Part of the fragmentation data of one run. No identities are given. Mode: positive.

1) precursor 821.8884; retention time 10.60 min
ions <- data.frame(mz = c(87.0440, 203.1270, 276.8483, 337.1111, 344.9053, 360.2356, 563.7757, 685.4377, 787.1984, 799.1646, 802.8977, 803.2244, 803.5480, 806.1851, 806.5475, 818.5344, 818.8942, 819.6842, 819.9017, 820.2347, 820.2968, 821.8850),
  intensity = c(24, 8, 8, 9, 9, 11, 8, 20, 10, 7, 20, 10, 22, 9, 9, 10, 8, 11, 43, 36, 7, 100))

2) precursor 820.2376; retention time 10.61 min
ions <- data.frame(mz = c(87.0452, 117.0958, 175.1340, 200.1227, 203.1275, 337.1041, 417.2480, 429.2825, 516.4427, 714.4758, 762.8801, 763.5316, 803.2204, 816.0718, 816.5683, 817.0626, 817.5552, 818.0710, 818.5007, 818.5367, 818.5839, 820.2436),
  intensity = c(23, 16, 16, 27, 22, 22, 18, 20, 18, 18, 15, 18, 16, 87, 68, 40, 29, 21, 19, 20, 55, 100))

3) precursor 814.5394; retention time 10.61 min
ions <- data.frame(mz = c(87.0439, 117.0954, 162.0492, 206.1455, 226.9534, 247.8326, 257.0941, 383.7578, 447.3023, 545.3636, 689.7889, 739.4958, 742.8880, 762.5096, 791.5177, 811.5937, 812.0527, 812.2355, 812.5660, 812.9763, 813.0389, 814.5374),
  intensity = c(34, 13, 10, 13, 22, 11, 11, 11, 10, 14, 11, 10, 10, 15, 10, 21, 25, 13, 40, 10, 14, 100))

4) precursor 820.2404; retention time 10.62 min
ions <- data.frame(mz = c(81.0313, 87.0428, 101.0990, 197.1133, 233.1769, 261.1632, 366.1362, 400.4539, 417.2386, 488.3353, 685.4030, 685.4379, 816.0173, 816.0621, 816.5737, 816.8989, 816.9803, 817.0506, 817.1833, 817.5656, 818.2537, 820.2501),
  intensity = c(51, 37, 24, 31, 56, 31, 25, 25, 32, 24, 28, 28, 40, 100, 69, 28, 27, 88, 58, 49, 45, 96))

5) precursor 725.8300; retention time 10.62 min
ions <- data.frame(mz = c(87.0406, 273.1905, 305.8739, 337.1122, 341.2204, 611.1420, 663.4492, 685.2170, 685.4379, 686.4413, 687.4396, 702.0601, 706.1432, 706.4981, 706.8280, 713.8444, 722.4644, 722.5252, 723.1687, 723.4968, 723.8301, 724.1528),
  intensity = c(6, 4, 5, 6, 3, 4, 4, 3, 100, 24, 10, 3, 6, 9, 10, 3, 4, 4, 8, 12, 4, 5))

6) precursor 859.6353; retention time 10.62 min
ions <- data.frame(mz = c(87.0447, 175.1340, 177.1213, 409.7735, 447.2921, 448.2968, 467.3034, 525.3593, 525.8586, 554.3690, 583.3870, 622.4338, 680.4337, 737.5200, 795.5419, 802.8741, 854.5955, 857.2545, 857.6191, 857.9721, 858.0324, 858.0790),
  intensity = c(49, 48, 44, 47, 49, 44, 64, 70, 83, 47, 65, 45, 43, 69, 58, 84, 54, 68, 100, 74, 63, 51))

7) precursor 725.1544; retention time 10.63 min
ions <- data.frame(mz = c(87.0442, 113.0646, 117.0871, 200.1234, 258.1686, 302.2098, 337.1041, 495.2554, 685.4401, 686.4423, 687.4391, 706.1413, 706.4835, 706.8138, 707.4936, 721.4109, 721.4953, 722.4560, 722.5074, 723.1522, 723.4922, 725.1483),
  intensity = c(14, 4, 4, 6, 4, 3, 8, 3, 100, 37, 7, 6, 4, 4, 3, 4, 9, 4, 11, 10, 15, 54))

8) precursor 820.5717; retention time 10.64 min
ions <- data.frame(mz = c(87.0428, 101.1029, 337.0980, 354.2400, 389.2452, 487.3249, 510.3305, 655.9842, 656.3079, 685.4750, 709.4811, 725.4934, 726.9615, 785.5004, 790.7228, 803.2374, 807.4449, 816.0763, 816.5554, 817.0782, 818.2489, 818.5674),
  intensity = c(100, 28, 43, 28, 27, 30, 30, 31, 28, 34, 30, 29, 30, 31, 28, 51, 28, 27, 90, 34, 60, 77))

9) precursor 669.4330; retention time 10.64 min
ions <- data.frame(mz = c(117.0912, 156.9881, 206.1449, 233.1740, 258.1288, 283.2613, 311.2898, 338.1074, 366.1334, 625.0454, 660.5137, 666.2070, 666.7180, 666.7816, 667.0457, 667.1133, 667.3751, 667.4639, 667.5393, 667.5746, 667.7822, 669.4362),
  intensity = c(21, 14, 17, 12, 12, 17, 22, 13, 15, 13, 14, 14, 12, 29, 13, 40, 16, 48, 18, 15, 70, 100))

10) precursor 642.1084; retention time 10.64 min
ions <- data.frame(mz = c(81.0330, 87.0440, 90.9789, 207.1393, 226.9521, 235.1630, 247.8307, 273.9812, 283.2642, 284.2649, 337.1163, 338.2215, 407.0041, 417.3131, 487.3228, 575.0021, 619.7155, 639.4243, 639.9943, 640.4090, 640.4803, 642.1014),
  intensity = c(7, 14, 16, 8, 8, 8, 12, 8, 16, 11, 20, 8, 8, 13, 8, 9, 13, 13, 9, 100, 17, 58))

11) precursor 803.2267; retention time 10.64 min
ions <- data.frame(mz = c(81.0318, 99.0840, 233.1825, 244.1675, 363.9184, 447.2986, 467.8076, 524.3470, 525.3562, 603.9116, 661.4390, 706.1595, 784.2150, 793.5215, 795.5365, 799.4976, 800.5683, 800.9232, 801.2228, 801.3607, 801.5762, 803.2258),
  intensity = c(5, 6, 5, 7, 7, 5, 6, 5, 5, 5, 6, 6, 6, 5, 5, 11, 13, 6, 14, 9, 12, 100))

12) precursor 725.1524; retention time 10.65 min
ions <- data.frame(mz = c(87.0440, 101.0690, 200.1224, 258.1684, 315.1993, 337.1087, 663.4500, 664.4492, 685.3156, 685.4386, 686.4432, 687.4450, 706.1424, 706.4915, 706.8147, 721.5195, 722.1806, 722.4973, 723.1612, 723.4976, 723.5983, 725.1517),
  intensity = c(12, 5, 4, 5, 4, 4, 4, 4, 4, 100, 27, 12, 8, 4, 5, 4, 4, 8, 11, 28, 5, 68))

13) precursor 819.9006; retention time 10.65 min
ions <- data.frame(mz = c(87.0445, 175.1432, 203.1274, 337.1076, 371.2425, 605.4418, 626.4237, 685.4297, 768.5441, 770.1829, 787.5319, 791.5613, 800.5436, 802.8836, 806.8803, 812.0215, 815.5605, 816.0625, 816.5452, 817.0494, 818.2490, 819.9075),
  intensity = c(33, 27, 17, 33, 37, 21, 19, 25, 18, 18, 18, 21, 20, 22, 17, 18, 52, 82, 52, 26, 42, 100))

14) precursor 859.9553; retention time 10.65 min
ions <- data.frame(mz = c(87.0428, 117.0917, 157.1235, 175.1371, 233.1730, 273.1902, 313.2021, 389.2522, 443.2593, 447.2950, 496.3354, 554.3740, 621.4189, 641.4390, 679.4597, 699.9911, 802.8970, 817.5703, 853.5870, 856.2531, 857.6125, 859.9612),
  intensity = c(22, 41, 30, 21, 31, 19, 33, 30, 23, 22, 40, 21, 21, 20, 21, 27, 21, 20, 42, 21, 24, 100))

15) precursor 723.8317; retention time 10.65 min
ions <- data.frame(mz = c(87.0438, 99.0813, 101.0693, 133.9907, 158.9634, 284.1680, 304.7944, 343.2099, 495.2683, 533.3237, 663.4531, 685.4356, 686.3444, 686.4377, 687.4305, 706.1571, 706.5054, 719.9888, 720.4980, 721.4547, 721.4999, 723.8381),
  intensity = c(20, 11, 6, 5, 5, 5, 5, 5, 5, 6, 5, 100, 5, 34, 8, 6, 6, 6, 5, 11, 24, 15))

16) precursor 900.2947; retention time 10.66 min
ions <- data.frame(mz = c(295.9191, 337.1010, 380.2567, 496.3286, 559.5210, 560.5341, 583.3886, 587.5499, 612.9319, 670.9503, 679.4493, 769.8725, 795.5266, 879.1101, 879.5960, 884.0228, 896.6671, 897.7039, 897.9798, 898.3042, 898.6388, 900.2964),
  intensity = c(8, 15, 16, 9, 21, 11, 14, 8, 10, 14, 9, 8, 8, 11, 11, 8, 15, 9, 17, 46, 17, 100))

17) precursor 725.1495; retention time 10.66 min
ions <- data.frame(mz = c(87.0432, 117.0936, 200.1329, 229.1427, 244.1622, 287.1798, 337.1094, 457.2793, 663.4672, 684.4544, 685.4338, 686.4415, 687.4401, 706.4961, 706.8140, 721.5071, 722.5030, 722.5747, 723.1584, 723.4194, 723.5018, 725.1536),
  intensity = c(21, 6, 4, 8, 5, 6, 4, 5, 7, 4, 92, 50, 5, 10, 6, 10, 14, 5, 28, 4, 44, 100))

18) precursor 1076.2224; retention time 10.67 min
ions <- data.frame(mz = c(87.0427, 115.0777, 226.9608, 337.1155, 402.9892, 651.3963, 699.0768, 737.2023, 774.9277, 810.9923, 862.9960, 894.0602, 900.2933, 1048.2697, 1052.7522, 1053.2332, 1073.0968, 1073.2487, 1073.3157, 1073.7499, 1074.2729, 1076.2288),
  intensity = c(28, 8, 6, 4, 5, 5, 6, 5, 4, 5, 4, 5, 6, 7, 7, 10, 5, 13, 9, 20, 15, 100))

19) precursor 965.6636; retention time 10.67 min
ions <- data.frame(mz = c(81.0723, 203.1281, 219.0613, 365.7450, 415.2298, 921.5938, 922.6197, 933.1429, 933.3741, 938.2809, 943.1608, 957.4444, 961.1754, 961.6454, 962.1565, 962.3498, 962.8725, 963.1790, 963.4119, 963.6799, 964.1631, 965.6581),
  intensity = c(9, 11, 10, 13, 15, 14, 11, 10, 10, 10, 14, 10, 71, 32, 10, 11, 10, 37, 16, 35, 15, 100))

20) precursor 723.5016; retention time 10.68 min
ions <- data.frame(mz = c(81.0314, 87.0453, 117.0898, 146.0882, 200.1268, 229.1366, 233.1762, 258.1620, 337.1184, 685.4339, 686.4461, 687.4462, 705.4601, 719.9992, 720.4443, 720.4987, 720.9505, 721.4508, 721.5105, 721.8505, 721.8841, 723.5030),
  intensity = c(13, 19, 7, 6, 6, 6, 7, 7, 6, 100, 29, 6, 10, 7, 6, 8, 6, 6, 18, 8, 7, 42))

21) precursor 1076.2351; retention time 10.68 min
ions <- data.frame(mz = c(233.1772, 337.1076, 401.2489, 582.1344, 725.1436, 829.0367, 944.9787, 973.3608, 981.4769, 1024.6766, 1037.7407, 1047.7439, 1048.3635, 1053.2388, 1068.2325, 1073.2533, 1073.3298, 1073.7451, 1074.2433, 1074.2998, 1074.5422, 1076.2300),
  intensity = c(11, 9, 7, 7, 7, 6, 6, 6, 6, 6, 7, 8, 6, 7, 6, 9, 6, 26, 19, 7, 7, 100))

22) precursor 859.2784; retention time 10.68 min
ions <- data.frame(mz = c(115.0757, 117.0913, 233.1784, 362.2672, 380.7451, 438.2890, 496.3392, 525.8530, 554.3629, 563.3834, 632.9411, 641.9449, 679.4597, 706.1456, 737.4958, 795.5408, 797.5651, 802.8788, 803.8937, 853.5744, 857.5869, 859.2775),
  intensity = c(26, 24, 51, 20, 24, 29, 34, 34, 31, 27, 20, 24, 25, 23, 24, 42, 22, 20, 30, 28, 42, 100))

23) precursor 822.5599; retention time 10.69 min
ions <- data.frame(mz = c(87.0432, 226.9548, 337.0954, 341.1951, 481.8133, 568.3727, 649.4294, 724.8087, 747.8470, 802.8825, 803.2130, 806.1655, 806.5596, 818.5987, 819.7307, 819.8976, 820.0374, 820.2328, 820.4993, 820.5710, 820.9031, 822.5562),
  intensity = c(28, 15, 12, 13, 12, 9, 9, 11, 9, 23, 10, 9, 14, 13, 10, 41, 16, 71, 15, 70, 33, 100))

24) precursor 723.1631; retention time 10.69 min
ions <- data.frame(mz = c(81.0314, 87.0440, 117.0902, 157.1058, 175.1326, 200.1182, 203.1302, 206.1393, 233.1766, 258.1657, 315.2026, 316.2074, 334.8856, 337.1035, 406.3338, 685.4327, 686.4378, 706.1708, 719.5102, 721.5054, 723.1588),
  intensity = c(26, 73, 28, 16, 12, 22, 16, 16, 13, 15, 14, 14, 12, 21, 11, 100, 58, 13, 24, 72, 65))

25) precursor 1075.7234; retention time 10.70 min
ions <- data.frame(mz = c(81.0321, 87.0467, 117.0882, 183.0648, 240.0802, 241.1057, 417.2476, 498.8545, 536.9892, 724.8240, 761.5662, 911.6130, 1052.5673, 1052.7173, 1053.1989, 1053.7328, 1065.9724, 1071.7936, 1073.2510, 1073.7469, 1074.1176, 1075.7263),
  intensity = c(6, 7, 6, 5, 4, 4, 5, 5, 4, 4, 4, 5, 5, 5, 9, 4, 5, 6, 26, 21, 6, 100))

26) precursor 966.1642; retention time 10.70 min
ions <- data.frame(mz = c(99.0843, 330.1606, 337.0974, 360.2460, 491.3727, 731.9285, 805.5239, 815.2425, 842.2309, 861.6193, 885.4280, 922.6200, 931.1124, 943.1599, 961.6855, 962.1401, 962.1915, 962.6630, 963.1968, 963.6810, 964.1920, 966.1574),
  intensity = c(12, 9, 11, 8, 8, 9, 11, 9, 8, 17, 8, 11, 15, 18, 16, 12, 9, 14, 15, 50, 18, 100))

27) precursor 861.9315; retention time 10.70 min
ions <- data.frame(mz = c(87.0434, 99.0782, 267.1812, 380.2526, 438.7863, 447.2968, 467.3128, 497.3476, 525.3501, 583.3955, 612.4161, 679.4623, 680.4706, 803.2295, 853.5785, 853.9540, 858.9492, 859.2819, 859.6118, 859.9648, 860.2505, 861.9307),
  intensity = c(7, 10, 11, 7, 9, 11, 11, 10, 12, 10, 9, 8, 9, 9, 9, 14, 8, 28, 59, 30, 27, 100))

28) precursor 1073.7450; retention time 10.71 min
ions <- data.frame(mz = c(81.0329, 87.0444, 209.1287, 286.0374, 316.2123, 446.1137, 467.2982, 639.8257, 691.5156, 729.0221, 905.5511, 935.3539, 990.6812, 997.7352, 1029.0435, 1052.7395, 1053.2312, 1053.7321, 1054.2048, 1069.6968, 1071.2058, 1073.7529),
  intensity = c(36, 78, 22, 23, 27, 21, 21, 35, 21, 35, 20, 21, 25, 24, 21, 23, 54, 45, 30, 38, 22, 100))

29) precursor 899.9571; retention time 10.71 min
ions <- data.frame(mz = c(87.0447, 215.1470, 244.1593, 286.8570, 302.2159, 468.3165, 496.3314, 559.5215, 560.5056, 583.3855, 588.5733, 738.6012, 792.5441, 836.7324, 865.4509, 878.5797, 879.6042, 895.6287, 897.5260, 897.9830, 898.2970, 899.9631),
  intensity = c(11, 6, 5, 5, 5, 5, 4, 11, 4, 5, 5, 4, 5, 4, 4, 4, 5, 4, 5, 9, 21, 100))

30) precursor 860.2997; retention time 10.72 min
ions <- data.frame(mz = c(87.0453, 99.0771, 215.1443, 331.2060, 380.2462, 409.7738, 438.7929, 447.2997, 467.2843, 496.3345, 496.8226, 554.3752, 583.3905, 584.9128, 679.4588, 846.2131, 853.5864, 857.5845, 857.9491, 858.0928, 858.2839, 858.6037),
  intensity = c(96, 47, 51, 46, 47, 51, 46, 46, 46, 56, 52, 100, 46, 46, 61, 49, 93, 82, 59, 58, 64, 53))

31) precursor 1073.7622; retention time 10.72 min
ions <- data.frame(mz = c(145.0907, 158.9694, 200.1223, 226.9497, 229.1344, 337.1038, 507.9477, 724.3735, 861.9388, 938.6235, 993.2236, 1009.6839, 1029.7764, 1042.9669, 1052.7476, 1053.2305, 1067.6127, 1070.2891, 1070.7087, 1070.7789, 1071.2642, 1073.7526),
  intensity = c(15, 11, 9, 14, 9, 19, 10, 11, 9, 9, 9, 10, 9, 10, 16, 12, 10, 14, 15, 20, 15, 100))

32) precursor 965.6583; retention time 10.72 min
ions <- data.frame(mz = c(81.0309, 101.0686, 157.1224, 232.8934, 291.1896, 302.2152, 305.0519, 337.0907, 365.1344, 375.2331, 566.9943, 905.7444, 930.6306, 943.1476, 961.1469, 961.6551, 962.1849, 962.6719, 962.9800, 963.1749, 963.6610, 965.6578),
  intensity = c(11, 13, 13, 10, 8, 14, 10, 13, 11, 12, 10, 9, 13, 20, 17, 29, 18, 15, 9, 18, 18, 100))

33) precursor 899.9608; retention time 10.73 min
ions <- data.frame(mz = c(206.1340, 337.1041, 349.2682, 365.1393, 438.8011, 525.3572, 553.3501, 554.3708, 559.5249, 707.4495, 840.8907, 866.2891, 879.0822, 880.2672, 880.6578, 883.3214, 896.6549, 896.9736, 897.5907, 897.9614, 898.3099, 899.9593),
  intensity = c(6, 10, 6, 6, 7, 10, 5, 6, 7, 7, 6, 6, 6, 5, 6, 8, 8, 5, 7, 21, 14, 100))

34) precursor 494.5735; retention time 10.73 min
ions <- data.frame(mz = c(87.0445, 90.9781, 132.9956, 158.9232, 158.9614, 159.9624, 183.0581, 187.0226, 226.9545, 261.1638, 283.2545, 311.2951, 353.8363, 357.0473, 419.8826, 427.2871, 429.0958, 433.9431, 434.3531, 492.3604, 492.8687, 494.5664),
  intensity = c(2, 3, 3, 3, 2, 2, 2, 2, 2, 2, 2, 2, 2, 3, 2, 3, 2, 2, 2, 2, 2, 100))

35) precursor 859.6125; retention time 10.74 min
ions <- data.frame(mz = c(99.0801, 101.0970, 117.0882, 157.1214, 351.2236, 383.2722, 438.2954, 496.3272, 525.3517, 554.3719, 583.3883, 612.4214, 670.9583, 679.4651, 738.5131, 853.5928, 854.5853, 856.5872, 857.2626, 857.6202, 857.9449, 859.6178),
  intensity = c(39, 25, 18, 14, 19, 15, 22, 23, 20, 36, 19, 17, 15, 17, 21, 21, 21, 17, 15, 22, 36, 100))

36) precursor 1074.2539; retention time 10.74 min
ions <- data.frame(mz = c(87.0438, 88.0381, 175.1341, 177.1178, 203.1039, 319.2183, 417.2498, 475.3118, 478.9845, 596.9025, 922.5542, 1012.2083, 1025.6068, 1052.7225, 1052.8381, 1053.2095, 1053.7174, 1060.9761, 1071.2626, 1071.7306, 1071.7780, 1074.2489),
  intensity = c(52, 14, 12, 12, 15, 15, 18, 16, 12, 13, 14, 13, 12, 32, 14, 22, 23, 12, 22, 15, 15, 100))

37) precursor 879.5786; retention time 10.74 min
ions <- data.frame(mz = c(81.0323, 117.0872, 226.9503, 335.1811, 365.1316, 365.1626, 417.2446, 488.8189, 817.0096, 821.8901, 823.2358, 844.5865, 845.5604, 849.5844, 860.9458, 861.2632, 862.5281, 875.6190, 876.6266, 877.1561, 877.7181, 877.9352),
  intensity = c(30, 32, 24, 17, 24, 19, 19, 19, 18, 39, 25, 21, 22, 18, 25, 49, 24, 20, 42, 21, 20, 100))

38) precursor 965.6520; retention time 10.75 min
ions <- data.frame(mz = c(99.0820, 206.1382, 289.1498, 315.2105, 337.1033, 698.4561, 725.1625, 861.9482, 918.9375, 924.6098, 931.6525, 939.6664, 943.1489, 943.6545, 961.1375, 961.1753, 961.6793, 962.1731, 962.2114, 962.6642, 963.1884, 963.6739),
  intensity = c(47, 18, 19, 22, 54, 22, 24, 19, 21, 19, 19, 21, 28, 41, 37, 61, 94, 27, 25, 23, 58, 100))

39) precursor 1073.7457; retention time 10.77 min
ions <- data.frame(mz = c(81.0302, 87.0437, 88.0403, 175.1171, 200.1227, 221.0800, 234.1772, 341.1941, 648.1127, 729.3657, 861.2506, 879.6047, 895.0825, 910.5840, 1038.5017, 1052.7177, 1053.7163, 1069.8413, 1070.7715, 1071.2631, 1071.7791, 1073.7509),
  intensity = c(26, 34, 21, 19, 31, 17, 15, 33, 16, 17, 17, 30, 16, 18, 19, 23, 44, 17, 34, 20, 16, 100))

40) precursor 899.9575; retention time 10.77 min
ions <- data.frame(mz = c(233.1770, 309.1287, 369.9065, 525.3605, 525.8768, 551.9691, 555.3872, 559.5226, 560.5118, 583.3882, 612.9311, 615.4670, 646.4606, 737.4919, 878.5969, 879.9509, 880.6244, 880.9508, 895.6143, 896.0076, 898.3092, 899.9580),
  intensity = c(4, 4, 3, 7, 4, 4, 5, 6, 3, 4, 7, 4, 4, 7, 5, 4, 4, 4, 4, 4, 18, 100))

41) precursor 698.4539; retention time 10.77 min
ions <- data.frame(mz = c(87.0443, 90.9756, 117.0885, 212.9790, 216.9205, 233.1740, 273.1862, 466.0091, 559.5287, 563.3939, 617.4293, 676.9644, 680.4637, 683.2080, 694.9708, 695.2205, 695.4799, 695.5667, 695.9726, 696.2187, 696.4763, 698.4545),
  intensity = c(11, 14, 11, 10, 11, 12, 10, 9, 13, 9, 9, 10, 9, 10, 27, 25, 19, 9, 22, 9, 15, 100))

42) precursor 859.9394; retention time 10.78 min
ions <- data.frame(mz = c(81.0694, 117.0921, 159.1327, 215.1440, 244.1653, 348.9224, 365.1362, 409.2667, 438.7914, 466.2942, 496.3294, 505.3369, 525.3531, 554.8708, 621.4080, 670.4524, 679.4581, 737.5025, 795.5463, 854.5873, 858.0785, 858.2836),
  intensity = c(57, 74, 56, 74, 83, 59, 50, 50, 100, 52, 51, 78, 81, 53, 93, 62, 67, 47, 62, 65, 52, 80))

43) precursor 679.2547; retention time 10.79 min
ions <- data.frame(mz = c(327.0740, 337.1038, 338.1060, 365.1360, 366.1397, 367.1488, 663.4438, 676.5071, 677.4067),
  intensity = c(4, 45, 12, 100, 19, 4, 6, 3, 23))

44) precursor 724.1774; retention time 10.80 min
ions <- data.frame(mz = c(81.0322, 87.0437, 117.0923, 185.1166, 215.1486, 233.1840, 258.1540, 316.2185, 316.7063, 389.2548, 533.3252, 685.4363, 686.4324, 704.4389, 709.4921, 718.5195, 720.4937, 721.5024, 721.8544, 722.5249, 724.1703),
  intensity = c(7, 18, 16, 7, 7, 6, 8, 9, 6, 7, 7, 100, 27, 6, 9, 6, 6, 22, 6, 7, 23))

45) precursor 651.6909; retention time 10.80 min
ions <- data.frame(mz = c(337.1045, 338.1096, 339.1097, 648.1172, 648.4389, 648.7610, 649.4146, 651.6984),
  intensity = c(100, 24, 4, 3, 12, 4, 5, 14))

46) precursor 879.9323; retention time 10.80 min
ions <- data.frame(mz = c(87.0456, 99.0787, 117.0922, 217.1070, 226.9520, 475.2972, 843.5521, 846.0973, 850.0696, 855.9015, 860.9388, 861.2529, 861.9370, 864.6096, 864.9252, 865.2722, 875.7150, 876.7365, 876.9703, 877.9422, 878.2645, 879.9279),
  intensity = c(12, 12, 7, 11, 7, 7, 9, 7, 9, 8, 8, 13, 11, 15, 10, 8, 7, 9, 7, 20, 12, 100))

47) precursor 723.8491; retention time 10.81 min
ions <- data.frame(mz = c(81.0316, 87.0433, 99.0777, 117.0897, 175.1330, 215.1455, 233.1786, 287.1845, 313.1987, 371.2411, 685.4371, 686.4412, 687.4474, 699.5317, 706.4788, 718.5242, 719.9893, 720.9075, 721.4951, 721.8517),
  intensity = c(13, 40, 11, 29, 15, 18, 16, 14, 9, 10, 100, 47, 8, 11, 9, 8, 16, 8, 17, 9))

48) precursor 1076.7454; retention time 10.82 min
ions <- data.frame(mz = c(117.0915, 360.2519, 814.4916, 822.1367, 923.9094, 989.6520, 1013.1509, 1024.1703, 1024.7029, 1052.7440, 1053.1542, 1053.2191, 1054.7240, 1065.7653, 1067.8822, 1073.2545, 1073.7585, 1074.2010, 1074.2561, 1074.7502, 1075.0237, 1076.7401),
  intensity = c(5, 6, 4, 4, 4, 4, 4, 4, 7, 10, 4, 8, 5, 5, 4, 14, 19, 6, 21, 19, 4, 100))

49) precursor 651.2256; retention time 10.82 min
ions <- data.frame(mz = c(215.1542, 337.1040, 338.1096, 647.4393, 648.1117, 648.4447),
  intensity = c(3, 100, 22, 3, 6, 10))

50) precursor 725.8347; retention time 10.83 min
ions <- data.frame(mz = c(81.0306, 87.0426, 117.0914, 215.1478, 233.1725, 286.8643, 302.2003, 373.2447, 389.2758, 429.2852, 496.2662, 685.3455, 685.4374, 686.4404, 722.5109, 722.9823, 723.1588, 723.4969, 723.7423, 723.8492, 724.1740, 725.8295),
  intensity = c(4, 5, 5, 4, 3, 3, 4, 4, 3, 3, 3, 3, 35, 16, 9, 3, 16, 15, 4, 11, 10, 100))

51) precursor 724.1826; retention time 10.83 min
ions <- data.frame(mz = c(87.0446, 117.0909, 186.1256, 244.1744, 247.8341, 295.8512, 305.8728, 337.1052, 475.2964, 545.3807, 685.4367, 686.4346, 687.4395, 721.4805, 722.5162, 724.1722),
  intensity = c(31, 26, 18, 12, 17, 11, 14, 14, 10, 10, 100, 35, 9, 14, 14, 42))

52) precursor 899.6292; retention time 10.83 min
ions <- data.frame(mz = c(117.0899, 215.1459, 235.1587, 525.2630, 525.3553, 525.8557, 559.5171, 587.5394, 603.4168, 612.4056, 679.4586, 820.9392, 879.0814, 879.5558, 887.4224, 893.6416, 896.3022, 896.9989, 897.5773, 897.7694, 897.9748, 899.6255),
  intensity = c(11, 9, 8, 8, 12, 11, 11, 9, 7, 8, 10, 10, 17, 9, 8, 7, 10, 8, 7, 8, 22, 100))

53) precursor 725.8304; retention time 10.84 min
ions <- data.frame(mz = c(87.0449, 117.0894, 186.1266, 233.1716, 244.1662, 302.2104, 306.2046, 313.2048, 319.2083, 365.2328, 587.5459, 685.4395, 686.4388, 687.4338, 722.5275, 722.6013, 723.1599, 723.4934, 723.8435, 724.1664, 724.2486, 725.8297),
  intensity = c(9, 6, 5, 4, 3, 4, 3, 3, 3, 4, 4, 36, 20, 4, 6, 4, 6, 10, 10, 18, 7, 100))

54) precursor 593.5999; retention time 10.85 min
ions <- data.frame(mz = c(82.0467, 98.1061, 137.0624, 164.9225, 226.9532, 230.0221, 281.3044, 309.3293, 310.3115, 311.3123, 327.3416, 337.3698, 373.0513, 394.9377, 459.0241, 545.3806, 588.8978, 590.3973, 590.7405, 591.0872, 591.3891, 593.5930),
  intensity = c(5, 5, 6, 5, 8, 5, 5, 34, 100, 29, 13, 5, 5, 5, 5, 5, 6, 15, 15, 6, 18, 88))

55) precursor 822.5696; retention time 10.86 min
ions <- data.frame(mz = c(87.0417, 158.9623, 267.1818, 291.2207, 325.2024, 337.1003, 363.9026, 505.3421, 544.3605, 616.5833, 663.6035, 685.4241, 781.5374, 786.0272, 803.2156, 806.5350, 818.5728, 819.9074, 820.0599, 820.2154, 820.5655, 820.9028),
  intensity = c(53, 26, 17, 19, 26, 19, 17, 19, 23, 23, 17, 17, 17, 26, 31, 17, 21, 100, 21, 67, 88, 47))

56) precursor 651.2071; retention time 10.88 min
ions <- data.frame(mz = c(337.1034, 338.1058, 339.1183, 647.4417, 648.0982, 648.4380, 649.4495),
  intensity = c(100, 20, 3, 4, 3, 6, 3))

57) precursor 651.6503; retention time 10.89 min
ions <- data.frame(mz = c(337.1043, 338.1080, 339.1102, 648.1170, 648.4341, 649.4418),
  intensity = c(100, 20, 3, 3, 6, 3))

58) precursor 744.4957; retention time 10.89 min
ions <- data.frame(mz = c(87.0451, 113.1269, 117.0888, 206.1411, 226.9528, 337.1006, 572.9640, 686.8220, 724.8110, 725.1418, 725.4805, 725.8221, 726.4890, 740.8193, 741.4243, 741.4799, 742.4755, 742.5141, 742.8362, 742.8961, 742.9861, 744.4928),
  intensity = c(27, 12, 14, 13, 28, 21, 14, 12, 15, 16, 15, 23, 17, 19, 13, 14, 21, 37, 20, 17, 23, 100))

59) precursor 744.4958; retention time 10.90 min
ions <- data.frame(mz = c(87.0440, 117.0921, 186.1263, 258.1651, 273.1934, 295.8502, 306.1794, 417.2419, 495.3365, 569.2354, 679.4583, 725.1506, 725.4899, 725.8368, 726.1680, 726.5168, 740.6614, 741.4931, 741.5393, 742.5123, 742.8399, 744.4990),
  intensity = c(19, 7, 6, 9, 7, 6, 6, 8, 7, 6, 6, 9, 14, 12, 24, 6, 8, 7, 9, 7, 25, 100))

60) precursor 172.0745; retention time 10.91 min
ions <- data.frame(mz = c(129.1463, 130.0601, 131.0639, 132.8805, 170.1487, 172.0725),
  intensity = c(5, 100, 4, 4, 5, 32))

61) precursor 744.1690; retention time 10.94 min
ions <- data.frame(mz = c(87.0427, 117.1025, 226.9509, 233.1732, 291.9867, 295.8575, 321.1941, 325.2332, 337.1023, 353.9004, 385.2419, 417.2437, 421.9334, 481.8055, 725.5021, 725.8292, 740.8560, 741.4722, 741.8659, 741.9672, 742.5218, 744.1616),
  intensity = c(37, 9, 9, 8, 6, 9, 7, 9, 10, 6, 6, 7, 8, 7, 7, 9, 8, 13, 7, 7, 28, 100))

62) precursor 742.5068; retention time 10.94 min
ions <- data.frame(mz = c(81.0294, 87.0427, 162.9923, 186.1259, 216.9231, 229.1401, 261.1649, 316.1970, 394.2458, 401.2335, 485.3016, 539.3535, 655.4225, 725.4720, 725.5063, 729.1609, 739.1484, 739.2727, 739.5096, 740.5075, 740.8500, 742.5007),
  intensity = c(42, 71, 28, 35, 29, 51, 35, 40, 44, 27, 28, 34, 26, 31, 29, 38, 38, 46, 40, 26, 52, 100))

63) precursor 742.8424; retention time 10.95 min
ions <- data.frame(mz = c(87.0423, 158.9664, 200.1270, 233.1827, 284.7079, 295.8654, 296.1872, 353.8885, 374.2629, 429.2913, 510.3350, 528.3495, 596.3930, 687.1251, 706.7286, 725.4871, 725.8050, 731.0276, 739.2342, 740.1728, 740.8254, 742.8422),
  intensity = c(57, 38, 70, 39, 29, 36, 37, 30, 44, 29, 59, 33, 35, 37, 38, 74, 33, 41, 46, 46, 67, 100))

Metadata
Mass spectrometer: maXis
Study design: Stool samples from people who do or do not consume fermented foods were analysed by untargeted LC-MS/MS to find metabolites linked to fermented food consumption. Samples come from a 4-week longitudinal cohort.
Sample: run type: blank
Dataset: Danone fermentation study
Keywords: fecal, fermentation, fermented foods
